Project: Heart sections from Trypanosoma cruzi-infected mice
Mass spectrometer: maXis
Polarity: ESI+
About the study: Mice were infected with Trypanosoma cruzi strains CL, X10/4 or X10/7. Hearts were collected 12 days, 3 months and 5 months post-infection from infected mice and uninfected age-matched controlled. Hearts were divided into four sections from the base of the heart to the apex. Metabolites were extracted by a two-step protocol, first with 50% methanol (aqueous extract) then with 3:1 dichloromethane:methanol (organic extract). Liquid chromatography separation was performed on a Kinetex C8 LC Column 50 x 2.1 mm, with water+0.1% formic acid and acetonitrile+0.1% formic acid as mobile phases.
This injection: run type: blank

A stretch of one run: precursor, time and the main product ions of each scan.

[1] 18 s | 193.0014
strong (>30%): 84.9610 90.9461 107.0503 108.9595 116.9646 135.0471
medium (5-30%): 101.9432 117.0698 156.1254 164.9876

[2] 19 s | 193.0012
strong (>30%): 107.0483 135.0438
medium (5-30%): 79.0562 100.9424 105.9692 128.9362 132.9596 134.0615 134.9781 166.9833

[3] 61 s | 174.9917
strong (>30%): 84.9600
medium (5-30%): 86.9750 100.9874 102.9688 112.9904 119.0036 137.0123 138.9883 149.0142 154.0380

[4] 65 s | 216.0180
strong (>30%): 84.9597
medium (5-30%): 81.0690 95.0483 98.9753 112.9891 113.0213 131.0001 136.9326 138.9644 156.9818

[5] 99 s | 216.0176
strong (>30%): 84.9585
medium (5-30%): 81.0347 81.0689 94.9801 100.9895 116.9837 119.0007 131.0017 154.9640 174.9941

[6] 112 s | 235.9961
strong (>30%): 90.9476
medium (5-30%): 100.9904 104.9391 115.9556 116.9657 130.0674 134.9735 144.9938 161.9652 177.0492

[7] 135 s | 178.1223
strong (>30%): 91.0537 119.0492 178.1259
medium (5-30%): 84.9584 91.9370 96.0156 133.0309 136.0074 149.0010 151.0801

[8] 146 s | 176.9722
strong (>30%): 91.0544 119.0484
medium (5-30%): 93.0694 95.0238 125.0166 135.0046 136.9374 145.0642 153.0135 155.0628

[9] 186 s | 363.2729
strong (>30%): 137.0087 153.0042 155.0201 171.0145
medium (5-30%): 75.0272 117.0486 123.0800 138.0085 157.0040 293.8919

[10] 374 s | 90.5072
strong (>30%): 78.9958 88.0054

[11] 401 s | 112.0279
strong (>30%): 90.9473 93.0216 97.0095 98.0074
medium (5-30%): 88.0054 98.9769 100.9399 107.0149 108.0134 108.9585

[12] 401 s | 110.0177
strong (>30%): 87.0043 90.9465 96.0097 106.0162
medium (5-30%): 84.0175 92.9458 98.0088 99.9487 105.0125 106.9651

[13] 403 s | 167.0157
strong (>30%): 84.9597
medium (5-30%): 93.0694 102.9731 124.0840
weak (<5%): 74.9319 98.9748 107.0527 112.9889 125.0930 149.0158

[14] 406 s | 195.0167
strong (>30%): 135.0439
medium (5-30%): 81.0305 107.0466 128.9629 132.9604 134.9616 135.9734 136.0505 148.9736 177.0095

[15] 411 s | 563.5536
strong (>30%): 136.0628
medium (5-30%): 137.0678 245.0966 246.9891 268.8915 314.0414 330.0633 393.9987 428.0342 563.5561
